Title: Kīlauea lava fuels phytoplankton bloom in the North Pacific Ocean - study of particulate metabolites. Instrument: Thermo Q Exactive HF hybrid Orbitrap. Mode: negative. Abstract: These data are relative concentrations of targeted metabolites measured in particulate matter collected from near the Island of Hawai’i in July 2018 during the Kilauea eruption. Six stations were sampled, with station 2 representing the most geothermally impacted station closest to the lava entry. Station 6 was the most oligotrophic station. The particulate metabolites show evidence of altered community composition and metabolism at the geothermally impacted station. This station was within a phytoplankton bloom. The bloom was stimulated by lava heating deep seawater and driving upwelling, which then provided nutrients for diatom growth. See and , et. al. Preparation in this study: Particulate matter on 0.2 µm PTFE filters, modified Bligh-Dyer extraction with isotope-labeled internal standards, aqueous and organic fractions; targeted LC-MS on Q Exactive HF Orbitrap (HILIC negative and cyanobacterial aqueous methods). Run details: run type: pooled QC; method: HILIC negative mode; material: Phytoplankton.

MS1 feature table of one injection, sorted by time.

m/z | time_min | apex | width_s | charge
265.148 | 6.15 | 1.1e5 | 13 | -
164.071 | 6.16 | 2.2e5 | 21 | -
239.140 | 6.19 | 3.4e5 | 139 | -
272.884 | 6.19 | 1.5e5 | 63 | -
61.008 | 6.19 | 1.2e5 | 17 | -
212.873 | 6.19 | 7.2e4 | 7 | -
117.928 | 6.21 | 3.0e5 | 106 | -
473.284 | 6.21 | 1.1e5 | 22 | -
227.788 | 6.21 | 1.1e5 | 6 | -
101.023 | 6.21 | 9.6e4 | 17 | -
215.092 | 6.22 | 9.6e4 | 51 | -
148.112 | 6.22 | 6.4e4 | 10 | -
250.145 | 6.24 | 9.6e4 | 20 | -
71.013 | 6.24 | 7.1e4 | 7 | -
237.872 | 6.25 | 9.2e4 | 35 | -
134.960 | 6.25 | 7.7e4 | 4 | -
112.985 | 6.25 | 6.1e4 | 9 | -
107.035 | 6.29 | 3.1e5 | 4 | -
109.040 | 6.29 | 2.1e5 | 10 | -
355.098 | 6.29 | 1.0e5 | 10 | -
117.091 | 6.29 | 6.7e4 | 5 | -
151.039 | 6.29 | 5.4e4 | 7 | -
226.108 | 6.30 | 9.8e4 | 24 | -
61.009 | 6.30 | 8.8e4 | 5 | -
238.128 | 6.32 | 2.4e5 | 65 | -
137.940 | 6.32 | 1.4e5 | 60 | -
60.979 | 6.32 | 1.1e5 | 7 | -
172.121 | 6.32 | 9.4e4 | 24 | -
61.027 | 6.33 | 2.1e5 | 11 | -
61.036 | 6.33 | 1.3e5 | 15 | -
311.169 | 6.33 | 1.1e5 | 35 | -
281.249 | 6.33 | 6.1e4 | 9 | -
196.903 | 6.35 | 6.9e4 | 17 | -
61.002 | 6.36 | 2.7e5 | 7 | -
96.984 | 6.36 | 1.1e5 | 35 | -
284.025 | 6.36 | 7.6e4 | 24 | -
60.967 | 6.38 | 3.0e5 | 16 | -
268.946 | 6.38 | 2.7e5 | 27 | -
227.785 | 6.38 | 1.6e5 | 18 | -
346.924 | 6.38 | 1.6e5 | 15 | -
60.976 | 6.38 | 1.1e5 | 20 | -
325.185 | 6.41 | 6.5e4 | 8 | -
135.030 | 6.43 | 3.1e5 | 22 | -
306.069 | 6.43 | 2.6e5 | 30 | -
219.175 | 6.43 | 6.8e4 | 12 | -
60.967 | 6.53 | 2.6e5 | 9 | -
96.976 | 6.53 | 2.3e5 | 17 | -
212.018 | 6.53 | 5.5e4 | 10 | -
95.983 | 6.55 | 2.1e5 | 28 | -
199.170 | 6.55 | 1.2e5 | 8 | -
134.972 | 6.56 | 8.6e4 | 7 | -
78.966 | 6.58 | 1.5e5 | 44 | -
239.871 | 6.58 | 7.1e4 | 6 | -
192.911 | 6.58 | 5.9e4 | 12 | -
146.024 | 6.60 | 6.5e4 | 6 | -
226.083 | 6.61 | 1.1e5 | 15 | -
124.990 | 6.61 | 6.3e4 | 18 | -
132.867 | 6.61 | 6.0e4 | 5 | -
118.926 | 6.63 | 6.9e4 | 11 | -
103.039 | 6.64 | 2.5e5 | 96 | -
233.155 | 6.64 | 7.7e4 | 21 | -
212.834 | 6.66 | 7.6e4 | 5 | -
148.112 | 6.66 | 6.7e4 | 10 | -
61.009 | 6.67 | 1.2e5 | 27 | -
60.978 | 6.67 | 1.0e5 | 9 | -
60.948 | 6.69 | 1.3e5 | 6 | -
214.833 | 6.69 | 8.7e4 | 26 | -
61.115 | 6.70 | 3.4e5 | 9 | -
61.027 | 6.70 | 2.0e5 | 19 | -
92.024 | 6.70 | 1.5e5 | 6 | -
98.024 | 6.72 | 6.7e4 | 7 | -
473.284 | 6.73 | 8.5e4 | 35 | -
61.115 | 6.75 | 3.5e5 | 8 | -
60.869 | 6.75 | 3.4e5 | 13 | -
157.015 | 6.75 | 2.6e5 | 24 | -
60.957 | 6.75 | 1.4e5 | 7 | -
227.786 | 6.75 | 1.3e5 | 45 | -
152.035 | 6.75 | 8.7e4 | 42 | -
129.091 | 6.75 | 7.6e4 | 27 | -
158.008 | 6.76 | 2.0e5 | 23 | -
141.001 | 6.78 | 2.1e5 | 16 | -
71.013 | 6.78 | 1.1e5 | 14 | -
328.906 | 6.78 | 7.4e4 | 8 | -
250.145 | 6.81 | 9.3e4 | 44 | -
268.072 | 6.81 | 9.3e4 | 23 | -
212.873 | 6.81 | 7.6e4 | 35 | -
226.109 | 6.81 | 7.3e4 | 13 | -
196.904 | 6.81 | 6.0e4 | 5 | -
210.059 | 6.82 | 3.1e5 | 24 | -
61.007 | 6.82 | 1.1e5 | 29 | -
96.959 | 6.84 | 2.4e5 | 55 | -
61.027 | 6.84 | 1.9e5 | 42 | -
60.975 | 6.84 | 1.2e5 | 27 | -
170.082 | 6.84 | 1.1e5 | 6 | -
92.049 | 6.85 | 1.3e5 | 51 | -
121.065 | 6.85 | 5.6e4 | 9 | -
134.960 | 6.87 | 6.1e4 | 4 | -
156.066 | 6.87 | 5.8e4 | 9 | -
98.024 | 6.87 | 5.5e4 | 7 | -
117.018 | 6.87 | 4.9e4 | 5 | -
61.001 | 6.88 | 3.4e5 | 5 | -
60.966 | 6.88 | 3.2e5 | 5 | -
283.131 | 6.88 | 2.2e5 | 19 | -
238.109 | 6.88 | 9.1e4 | 45 | -
82.953 | 6.88 | 5.7e4 | 6 | -
169.017 | 6.90 | 9.5e4 | 29 | -
196.866 | 6.90 | 6.3e4 | 10 | -
222.970 | 6.90 | 5.6e4 | 7 | -
61.115 | 6.91 | 3.3e5 | 7 | -
92.024 | 6.91 | 9.4e4 | 9 | -
214.081 | 6.93 | 2.6e5 | 11 | -
60.948 | 6.95 | 1.9e5 | 17 | -
203.869 | 6.95 | 8.1e4 | 15 | -
112.985 | 6.95 | 6.2e4 | 9 | -
140.985 | 6.96 | 3.5e5 | 21 | -
355.098 | 6.96 | 7.8e4 | 7 | -
265.148 | 6.98 | 8.3e4 | 16 | -
60.967 | 6.99 | 2.5e5 | 8 | -
118.926 | 6.99 | 9.7e4 | 15 | -
226.109 | 7.01 | 7.5e4 | 6 | -
212.834 | 7.01 | 6.7e4 | 5 | -
60.957 | 7.04 | 2.0e5 | 6 | -
161.045 | 7.04 | 7.9e4 | 12 | -
239.871 | 7.04 | 7.7e4 | 13 | -
188.092 | 7.04 | 7.2e4 | 5 | -
121.065 | 7.04 | 6.1e4 | 6 | -
214.080 | 7.05 | 3.1e5 | 93 | -
60.962 | 7.05 | 7.5e4 | 6 | -
83.024 | 7.07 | 2.8e5 | 16 | -
61.005 | 7.08 | 8.8e4 | 8 | -
132.867 | 7.10 | 1.8e5 | 5 | -
310.903 | 7.10 | 8.7e4 | 12 | -
150.937 | 7.10 | 7.7e4 | 16 | -
117.091 | 7.10 | 7.1e4 | 24 | -
366.036 | 7.11 | 1.3e5 | 41 | -
236.871 | 7.11 | 1.1e5 | 11 | -
129.091 | 7.11 | 8.9e4 | 18 | -
127.896 | 7.11 | 8.5e4 | 15 | -
136.936 | 7.11 | 6.6e4 | 18 | -
87.008 | 7.11 | 6.4e4 | 8 | -
173.957 | 7.13 | 2.5e5 | 27 | -
61.027 | 7.13 | 2.1e5 | 31 | -
233.155 | 7.13 | 8.5e4 | 12 | -
61.009 | 7.14 | 1.3e5 | 32 | -
227.785 | 7.14 | 1.3e5 | 17 | -
101.023 | 7.14 | 1.1e5 | 95 | -
61.010 | 7.14 | 9.6e4 | 14 | -
242.873 | 7.14 | 8.6e4 | 19 | -
98.024 | 7.14 | 8.1e4 | 7 | -
60.967 | 7.16 | 3.2e5 | 10 | -
232.925 | 7.16 | 2.7e5 | 17 | -
208.934 | 7.16 | 1.4e5 | 15 | -
157.051 | 7.16 | 1.2e5 | 7 | -
180.052 | 7.16 | 1.0e5 | 20 | -
130.086 | 7.17 | 2.9e5 | 19 | -
234.872 | 7.19 | 1.3e5 | 34 | -
292.892 | 7.19 | 1.2e5 | 17 | -
235.954 | 7.19 | 1.2e5 | 25 | -
203.869 | 7.19 | 8.1e4 | 16 | -
237.871 | 7.21 | 1.3e5 | 35 | -
152.002 | 7.22 | 1.5e5 | 27 | -
118.926 | 7.22 | 6.7e4 | 18 | -
229.145 | 7.24 | 1.5e5 | 13 | -
236.871 | 7.24 | 1.0e5 | 14 | -
112.985 | 7.25 | 6.3e4 | 6 | -
61.018 | 7.27 | 3.3e5 | 8 | -
268.072 | 7.27 | 9.7e4 | 17 | -
107.035 | 7.28 | 2.3e5 | 5 | -
132.056 | 7.28 | 1.8e5 | 9 | -
109.040 | 7.30 | 1.8e5 | 21 | -
165.040 | 7.30 | 1.1e5 | 53 | -
226.109 | 7.30 | 7.8e4 | 17 | -
343.064 | 7.31 | 8.3e4 | 24 | -
212.938 | 7.31 | 6.0e4 | 7 | -
60.967 | 7.33 | 3.4e5 | 7 | -
96.984 | 7.33 | 1.4e5 | 40 | -
227.782 | 7.33 | 1.3e5 | 12 | -
61.010 | 7.33 | 9.0e4 | 8 | -
205.867 | 7.33 | 5.4e4 | 11 | -
170.101 | 7.34 | 7.2e4 | 6 | -
336.328 | 7.36 | 9.1e4 | 5 | -
265.149 | 7.36 | 7.7e4 | 8 | -
215.129 | 7.37 | 1.5e5 | 16 | -
143.915 | 7.37 | 6.1e4 | 7 | -
132.867 | 7.37 | 6.0e4 | 9 | -
325.185 | 7.39 | 6.4e4 | 17 | -
60.975 | 7.40 | 1.2e5 | 34 | -
256.086 | 7.42 | 1.8e5 | 14 | -
61.005 | 7.42 | 1.0e5 | 5 | -
178.072 | 7.45 | 2.9e5 | 18 | -
161.045 | 7.45 | 1.5e5 | 25 | -
119.034 | 7.45 | 1.2e5 | 15 | -
233.155 | 7.45 | 8.8e4 | 18 | -
74.993 | 7.46 | 2.5e5 | 54 | -
215.092 | 7.46 | 1.2e5 | 20 | -
120.045 | 7.48 | 7.6e4 | 14 | -
188.092 | 7.48 | 7.1e4 | 18 | -
91.029 | 7.48 | 6.2e4 | 7 | -
131.083 | 7.49 | 2.8e5 | 15 | -
135.029 | 7.49 | 1.8e5 | 31 | -
